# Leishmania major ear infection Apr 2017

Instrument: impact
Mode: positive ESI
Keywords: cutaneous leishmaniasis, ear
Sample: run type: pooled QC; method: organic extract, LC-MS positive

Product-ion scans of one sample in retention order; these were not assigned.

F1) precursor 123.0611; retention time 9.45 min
123.061[1.000] 117.966[0.481] 113.968[0.072] 104.002[0.113] 101.948[0.061] 100.039[0.102] 99.952[0.136] 99.010[0.082] 98.996[0.096] 98.952[0.068] 97.034[0.133] 97.013[0.092] 96.052[0.324] 90.956[0.273] 88.032[0.089] 83.067[0.058] 80.057[0.741] 79.027[0.177] 78.040[0.072]

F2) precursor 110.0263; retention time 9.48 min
105.020[0.110] 99.954[0.084] 98.015[0.022] 97.017[0.089] 96.016[0.796] 90.954[0.081] 88.029[0.033] 88.012[0.025] 87.012[1.000] 86.013[0.041] 78.006[0.048]

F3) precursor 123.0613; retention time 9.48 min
123.061[1.000] 117.964[0.403] 109.948[0.045] 108.964[0.118] 106.079[0.089] 106.039[0.077] 100.950[0.070] 99.954[0.380] 99.007[0.067] 97.000[0.083] 96.045[0.057] 95.053[0.077] 90.953[0.249] 90.118[0.080] 88.030[0.208] 85.036[0.105] 81.085[0.064] 81.061[0.166] 80.948[0.070] 80.077[0.109] 80.057[0.754] 79.065[0.080] 79.005[0.080] 78.044[0.105] 78.027[0.118]

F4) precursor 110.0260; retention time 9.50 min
107.021[0.022] 106.023[0.092] 105.020[0.105] 104.004[0.022] 100.951[0.030] 99.955[0.071] 98.018[0.027] 97.017[0.120] 96.016[0.936] 95.017[0.070] 90.954[0.081] 88.958[0.024] 88.029[0.042] 88.012[0.027] 87.012[1.000] 86.014[0.059] 83.004[0.021] 78.006[0.088]

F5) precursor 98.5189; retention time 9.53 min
97.017[0.112] 96.016[1.000] 95.016[0.043] 90.954[0.220] 88.961[0.036] 88.015[0.039] 87.012[0.539] 85.011[0.045] 75.008[0.043] 74.945[0.045]

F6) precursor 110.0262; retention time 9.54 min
107.020[0.023] 106.021[0.041] 105.022[0.139] 100.950[0.038] 99.954[0.089] 97.018[0.072] 96.016[0.950] 95.018[0.040] 90.954[0.088] 87.012[1.000] 86.016[0.024] 84.013[0.025] 78.007[0.078]

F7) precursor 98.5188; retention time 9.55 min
97.016[0.029] 96.017[0.842] 95.989[0.028] 95.013[0.033] 90.954[0.376] 88.955[0.050] 88.031[0.039] 88.009[0.042] 87.011[1.000] 85.995[0.048] 84.011[0.035] 83.003[0.038] 78.009[0.044] 75.038[0.037] 75.003[0.040] 74.980[0.026]

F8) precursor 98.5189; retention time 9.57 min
97.016[0.030] 96.016[0.886] 95.018[0.044] 91.957[0.040] 90.955[0.347] 88.011[0.056] 87.011[1.000] 86.011[0.095] 79.022[0.065] 78.008[0.145] 75.008[0.058]

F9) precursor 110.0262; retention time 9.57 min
106.020[0.026] 105.021[0.188] 99.957[0.089] 97.015[0.076] 96.016[0.996] 95.019[0.023] 90.955[0.084] 87.011[1.000] 78.007[0.093]

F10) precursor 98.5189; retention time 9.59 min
97.019[0.048] 96.100[0.029] 96.017[0.709] 95.957[0.038] 94.963[0.021] 93.016[0.060] 90.956[0.139] 89.009[0.030] 88.030[0.035] 88.010[0.025] 87.012[1.000] 83.005[0.029] 75.956[0.031]

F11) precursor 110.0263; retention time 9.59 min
106.022[0.020] 105.020[0.070] 99.955[0.055] 97.016[0.109] 96.016[0.765] 95.017[0.029] 90.955[0.053] 88.015[0.023] 87.011[1.000] 86.014[0.061] 78.006[0.099] 75.005[0.021]

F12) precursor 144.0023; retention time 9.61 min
136.962[0.091] 135.014[0.080] 131.981[0.047] 131.961[0.066] 123.953[0.080] 122.026[0.245] 121.971[0.442] 120.030[0.074] 116.982[0.060] 113.970[0.058] 109.963[0.060] 104.979[0.074] 102.973[0.159] 101.950[0.058] 100.123[0.074] 99.010[0.080] 98.026[0.077] 97.014[0.346] 94.037[0.060] 93.041[0.088] 90.994[0.146] 90.955[0.137] 89.002[0.146] 84.967[1.000] 84.933[0.044] 81.004[0.069] 79.004[0.448] 76.937[0.060]

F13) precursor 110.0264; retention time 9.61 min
106.020[0.035] 105.021[0.121] 99.955[0.091] 97.015[0.060] 96.016[1.000] 95.017[0.025] 90.954[0.082] 87.011[0.925] 86.014[0.031] 78.007[0.056]

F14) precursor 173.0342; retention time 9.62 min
163.965[0.141] 160.001[0.124] 150.021[0.346] 148.980[0.308] 145.014[0.150] 133.993[0.154] 132.962[0.154] 132.009[0.359] 131.980[0.214] 130.973[0.286] 127.002[0.325] 125.010[0.299] 122.026[1.000] 119.961[0.137] 117.017[0.205] 106.035[0.167] 102.975[0.158] 100.104[0.115] 99.009[0.440] 97.976[0.162] 97.014[0.338] 93.955[0.120] 90.910[0.235] 89.947[0.167] 88.999[0.282] 88.959[0.184] 84.966[0.756] 80.995[0.132]

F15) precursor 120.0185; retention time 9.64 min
120.021[0.064] 116.975[0.088] 115.012[0.244] 113.969[0.034] 99.004[0.070] 98.003[0.091] 97.000[1.000] 95.054[0.088] 91.062[0.101] 89.000[0.073] 85.013[0.098] 78.991[0.226] 78.935[0.064]

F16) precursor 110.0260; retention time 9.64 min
106.021[0.028] 105.021[0.104] 99.955[0.057] 97.018[0.058] 96.016[0.953] 93.016[0.025] 90.955[0.066] 88.029[0.020] 88.010[0.023] 87.011[1.000] 86.014[0.037] 84.009[0.024] 78.007[0.049]

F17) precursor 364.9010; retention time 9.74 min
346.903[0.138] 343.882[0.107] 341.866[0.152] 339.918[0.087] 326.353[0.093] 323.874[1.000] 315.862[0.098] 315.388[0.079] 307.879[0.079] 306.868[0.138] 305.865[0.216] 304.370[0.090] 297.860[0.149] 286.878[0.096] 278.885[0.081] 273.906[0.087] 272.885[0.079] 260.899[0.090] 249.904[0.090] 245.923[0.124] 244.171[0.107] 243.904[0.087] 236.873[0.090] 208.008[0.101] 204.885[0.093] 167.046[0.079] 150.037[0.112] 97.039[0.084]

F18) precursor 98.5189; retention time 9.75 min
96.017[0.575] 95.017[0.051] 94.009[0.066] 93.018[0.058] 90.955[0.103] 90.936[0.058] 89.937[0.035] 87.012[1.000] 84.007[0.055] 78.991[0.043] 78.006[0.156]

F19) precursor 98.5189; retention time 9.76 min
96.015[0.786] 90.952[0.299] 87.013[1.000] 74.961[0.166]

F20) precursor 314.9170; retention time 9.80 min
312.932[0.322] 294.919[0.225] 294.889[0.100] 291.895[0.174] 276.915[0.100] 276.874[0.115] 275.909[0.113] 273.895[0.325] 266.919[0.082] 265.910[0.113] 264.913[0.174] 263.909[1.000] 261.906[0.095] 250.911[0.082] 248.906[0.182] 246.903[0.077] 245.898[0.164] 229.905[0.110] 203.931[0.074] 182.928[0.097] 174.905[0.207] 162.923[0.074] 156.892[0.095] 146.909[0.079] 139.935[0.074] 128.898[0.079] 99.945[0.072] 84.967[0.389]

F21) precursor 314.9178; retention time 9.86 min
312.926[0.498] 299.903[0.172] 294.928[0.405] 291.905[0.458] 277.912[0.269] 276.918[0.172] 273.897[0.203] 266.910[0.551] 264.922[0.260] 264.905[0.273] 263.909[0.872] 258.908[0.207] 248.890[0.123] 245.897[0.317] 237.885[0.163] 210.927[0.392] 196.117[0.189] 192.912[0.295] 182.930[0.427] 174.904[0.251] 168.929[0.132] 146.916[0.198] 134.948[0.141] 128.898[0.163] 112.908[0.167] 102.975[0.159] 102.097[0.132] 84.968[1.000]

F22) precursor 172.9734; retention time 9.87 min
155.979[0.115] 152.962[0.097] 152.070[0.083] 150.018[0.194] 148.979[0.140] 147.038[0.090] 142.988[0.090] 134.949[0.112] 133.983[0.216] 133.013[0.101] 131.026[0.097] 125.965[0.101] 122.026[0.331] 120.987[0.108] 113.967[0.090] 110.935[0.097] 108.992[0.187] 106.998[0.079] 104.015[0.324] 103.942[0.137] 102.975[0.079] 99.009[0.216] 97.013[0.137] 92.956[0.115] 88.021[0.094] 84.966[1.000] 80.999[0.201] 79.004[0.248]

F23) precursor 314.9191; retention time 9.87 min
314.921[0.167] 312.933[0.675] 294.923[0.502] 291.899[0.392] 289.906[0.182] 289.881[0.201] 282.924[0.416] 281.921[0.469] 277.910[0.249] 276.906[0.206] 273.894[0.302] 272.894[0.196] 264.912[0.622] 263.909[1.000] 261.903[0.273] 253.905[0.172] 245.899[0.287] 225.896[0.167] 210.922[0.517] 192.916[0.469] 189.002[0.158] 182.936[0.330] 174.904[0.325] 164.922[0.196] 156.892[0.244] 135.152[0.158] 86.106[0.225] 84.967[0.986]

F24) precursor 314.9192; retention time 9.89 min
312.931[0.477] 296.916[0.116] 292.129[0.109] 291.903[0.229] 291.147[0.101] 281.919[0.190] 273.889[0.570] 269.901[0.109] 266.912[0.105] 264.916[0.240] 263.907[0.582] 261.111[0.105] 258.907[0.124] 257.880[0.101] 256.869[0.101] 248.905[0.174] 242.938[0.178] 237.880[0.116] 229.905[0.194] 229.884[0.174] 220.907[0.147] 210.924[0.318] 197.942[0.143] 192.914[0.140] 164.921[0.271] 156.896[0.109] 146.912[0.155] 84.966[1.000]

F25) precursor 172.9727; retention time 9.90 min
167.983[0.093] 167.018[0.077] 161.980[0.077] 156.979[0.077] 151.999[0.077] 150.019[0.137] 148.983[0.192] 145.012[0.085] 142.991[0.247] 138.999[0.107] 133.983[0.115] 132.009[0.201] 131.976[0.107] 127.962[0.096] 125.967[0.110] 122.026[0.406] 116.924[0.077] 102.976[0.253] 102.953[0.080] 101.030[0.096] 100.994[0.093] 99.012[0.387] 97.015[0.107] 90.958[0.069] 88.020[0.074] 84.967[1.000] 80.998[0.135] 79.062[0.080]

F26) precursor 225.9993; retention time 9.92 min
207.988[0.113] 203.937[0.104] 194.996[0.110] 192.984[0.138] 184.977[0.456] 181.955[0.175] 176.991[0.127] 174.989[1.000] 173.996[0.115] 163.944[0.242] 159.974[0.155] 158.994[0.180] 156.970[0.130] 148.975[0.127] 145.936[0.183] 136.960[0.225] 135.954[0.234] 129.987[0.113] 125.963[0.104] 122.977[0.101] 118.970[0.175] 118.954[0.192] 116.979[0.437] 116.953[0.144] 113.994[0.169] 113.970[0.265] 97.978[0.104] 90.954[0.127]

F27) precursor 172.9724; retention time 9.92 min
166.952[0.082] 156.965[0.093] 156.144[0.053] 150.022[0.066] 149.052[0.093] 148.983[0.072] 143.019[0.103] 132.013[0.135] 130.970[0.056] 127.143[0.101] 127.001[0.125] 126.033[0.093] 125.966[0.196] 122.023[0.170] 120.961[0.053] 120.029[0.111] 118.945[0.080] 117.961[0.143] 110.984[0.061] 102.979[0.114] 99.010[0.119] 97.016[0.082] 92.953[0.064] 92.032[0.061] 90.909[0.074] 84.967[1.000] 81.000[0.149] 79.062[0.050]

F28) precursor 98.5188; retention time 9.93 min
97.013[0.076] 96.016[1.000] 90.954[0.120] 87.012[0.713] 86.938[0.076] 86.026[0.088] 86.011[0.088] 78.005[0.205]

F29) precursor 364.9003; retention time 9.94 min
344.882[0.132] 334.362[0.101] 333.901[0.108] 330.399[0.136] 325.848[0.108] 324.879[0.185] 323.873[1.000] 321.885[0.188] 314.855[0.101] 312.912[0.105] 305.854[0.192] 299.877[0.105] 293.913[0.136] 288.856[0.105] 278.917[0.139] 275.085[0.112] 267.910[0.174] 242.910[0.105] 226.896[0.105] 214.889[0.105] 213.936[0.101] 199.938[0.105] 188.985[0.115] 174.991[0.112] 170.966[0.115] 164.921[0.098] 84.968[0.251] 80.058[0.118]

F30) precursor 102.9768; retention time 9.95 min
102.976[0.099] 97.035[0.059] 88.030[1.000] 79.028[0.333]

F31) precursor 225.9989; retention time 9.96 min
204.924[0.073] 203.941[0.117] 193.036[0.079] 193.003[0.128] 187.929[0.077] 184.974[0.665] 181.953[0.128] 176.987[0.110] 174.991[1.000] 166.964[0.093] 158.976[0.139] 156.981[0.163] 153.964[0.106] 146.969[0.093] 145.934[0.130] 138.974[0.124] 136.959[0.143] 135.956[0.104] 132.978[0.102] 118.950[0.086] 116.975[0.166] 115.984[0.117] 114.976[0.113] 113.969[0.177] 110.963[0.082] 97.976[0.219] 90.953[0.203] 84.968[0.157]

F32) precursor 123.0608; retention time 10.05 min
123.060[1.000] 117.961[0.066] 117.017[0.083] 101.953[0.043] 100.950[0.056] 99.954[0.193] 99.000[0.156] 96.049[0.309] 90.956[0.213] 81.077[0.066] 80.998[0.103] 80.057[0.392] 79.044[0.090] 79.025[0.106]

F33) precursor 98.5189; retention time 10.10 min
97.002[0.034] 96.016[1.000] 94.995[0.032] 91.945[0.036] 90.953[0.270] 87.046[0.056] 87.011[0.571] 85.951[0.045] 79.026[0.049] 78.006[0.177]

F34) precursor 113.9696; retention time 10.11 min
113.971[0.044] 108.966[0.231] 100.949[0.167] 99.030[0.037] 90.955[1.000]

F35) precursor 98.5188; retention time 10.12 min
97.016[0.122] 96.967[0.076] 96.016[1.000] 95.017[0.340] 90.956[0.521] 89.010[0.094] 88.034[0.068] 87.011[0.926] 86.013[0.150] 80.057[0.045] 75.005[0.057]

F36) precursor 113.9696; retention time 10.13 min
113.968[0.047] 111.966[0.060] 108.963[0.316] 101.024[0.067] 100.953[0.202] 99.031[0.067] 92.954[0.075] 90.955[1.000] 88.957[0.045] 85.985[0.058] 84.967[0.043] 79.957[0.039]

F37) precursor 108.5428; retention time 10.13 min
104.022[0.093] 104.004[0.063] 100.953[0.057] 98.994[0.101] 97.003[0.156] 96.018[0.257] 95.018[0.117] 90.945[0.060] 87.011[1.000]

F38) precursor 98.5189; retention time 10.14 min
96.015[0.725] 95.018[0.105] 90.956[0.258] 88.958[0.072] 87.122[0.036] 87.039[0.060] 87.011[1.000] 86.889[0.138] 86.116[0.039] 86.023[0.105] 81.944[0.066] 74.982[0.099] 74.957[0.078]

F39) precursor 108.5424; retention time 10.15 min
105.880[0.052] 105.022[0.483] 104.001[0.383] 99.955[0.074] 98.022[0.165] 97.960[0.083] 97.035[0.091] 96.016[1.000] 95.018[0.339] 87.012[1.000] 86.977[0.104] 86.013[0.113] 84.010[0.087] 76.988[0.130]

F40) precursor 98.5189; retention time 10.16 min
97.017[0.178] 96.017[1.000] 95.020[0.159] 94.995[0.092] 90.955[0.540] 88.032[0.117] 87.012[0.740] 86.123[0.070] 85.010[0.089] 78.006[0.095]

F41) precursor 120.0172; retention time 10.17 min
117.006[0.094] 115.009[0.188] 114.983[0.108] 105.077[0.076] 105.001[0.087] 98.003[0.116] 97.000[1.000] 84.966[0.119] 78.992[0.311]

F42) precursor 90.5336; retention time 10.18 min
88.030[0.078] 87.512[0.108] 85.526[0.351] 85.512[0.171] 84.508[0.291] 76.522[1.000]

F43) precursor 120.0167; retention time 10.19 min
115.012[0.267] 105.051[0.064] 99.047[0.064] 98.001[0.147] 97.001[1.000] 80.040[0.099] 79.003[0.109] 78.993[0.107]

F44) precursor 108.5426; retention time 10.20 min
104.002[0.143] 99.954[0.151] 97.959[0.080] 96.016[1.000] 95.000[0.160] 90.956[0.092] 87.077[0.130] 87.012[0.681] 86.015[0.177] 80.059[0.055]

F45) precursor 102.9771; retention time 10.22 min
97.033[0.346] 88.030[1.000] 84.969[0.340] 77.000[0.091]

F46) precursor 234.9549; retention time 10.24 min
234.955[1.000] 216.945[0.346] 213.923[0.104] 204.953[0.120] 203.941[0.264] 201.950[0.053] 201.917[0.164] 199.945[0.071] 199.925[0.053] 198.933[0.064] 194.958[0.053] 193.000[0.071] 192.954[0.071] 186.941[0.208] 184.949[0.071] 183.927[0.135] 176.994[0.058] 174.993[0.268] 169.937[0.182] 168.930[0.208] 167.921[0.146] 166.936[0.075] 160.036[0.067] 158.986[0.055] 151.929[0.095] 138.970[0.082] 98.992[0.129] 84.965[0.062]

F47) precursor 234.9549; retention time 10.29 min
234.956[1.000] 218.955[0.091] 216.948[0.188] 214.950[0.091] 213.923[0.318] 211.931[0.240] 206.956[0.159] 206.936[0.101] 204.950[0.257] 203.942[0.571] 202.964[0.172] 202.013[0.140] 201.925[0.214] 198.916[0.104] 193.954[0.143] 192.965[0.094] 186.942[0.279] 185.931[0.211] 183.920[0.159] 183.878[0.117] 179.933[0.107] 177.931[0.091] 174.988[0.156] 168.928[0.234] 167.944[0.117] 166.963[0.153] 163.972[0.120] 133.980[0.091]

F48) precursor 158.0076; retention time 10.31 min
152.958[0.086] 143.991[0.202] 142.990[0.949] 134.981[0.112] 134.947[0.086] 133.986[0.979] 131.977[0.135] 125.968[0.096] 125.009[0.464] 124.981[0.159] 116.984[0.237] 115.976[0.188] 114.981[0.205] 113.969[0.250] 111.106[0.086] 108.966[0.090] 107.958[0.096] 106.998[0.295] 106.967[0.119] 104.004[0.127] 100.950[0.106] 97.975[0.219] 97.015[1.000] 94.997[0.131] 90.953[0.376] 89.946[0.115] 79.004[0.693] 74.961[0.096]

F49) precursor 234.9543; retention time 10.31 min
234.955[1.000] 216.940[0.062] 213.924[0.090] 206.951[0.069] 205.953[0.052] 204.951[0.154] 204.917[0.054] 203.943[0.182] 201.927[0.056] 200.188[0.077] 198.932[0.255] 186.943[0.142] 185.932[0.135] 183.915[0.195] 183.896[0.056] 181.923[0.054] 178.931[0.071] 176.903[0.060] 174.955[0.054] 172.971[0.051] 171.915[0.058] 169.938[0.094] 168.932[0.107] 167.921[0.052] 160.913[0.073] 158.931[0.056] 127.974[0.079] 84.968[0.120]

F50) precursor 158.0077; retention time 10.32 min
143.990[0.121] 142.990[1.000] 136.003[0.043] 135.950[0.088] 134.951[0.051] 133.986[0.535] 131.982[0.058] 128.955[0.050] 125.008[0.368] 124.981[0.155] 118.948[0.067] 117.946[0.054] 116.983[0.064] 116.937[0.049] 113.970[0.077] 108.961[0.096] 107.955[0.056] 106.998[0.269] 106.971[0.143] 104.002[0.075] 100.950[0.085] 97.975[0.189] 97.014[0.694] 94.996[0.055] 90.955[0.253] 88.996[0.071] 88.977[0.050] 79.004[0.585]

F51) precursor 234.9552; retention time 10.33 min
234.955[1.000] 219.932[0.053] 216.940[0.135] 213.930[0.130] 210.933[0.083] 204.948[0.165] 204.892[0.060] 203.944[0.302] 202.952[0.128] 201.928[0.058] 195.914[0.086] 188.948[0.047] 186.922[0.053] 185.934[0.091] 184.942[0.083] 183.915[0.158] 174.987[0.051] 174.961[0.067] 169.938[0.121] 168.988[0.065] 168.928[0.141] 167.950[0.083] 167.922[0.121] 157.008[0.049] 135.011[0.049] 122.972[0.054] 107.049[0.054] 100.997[0.044]
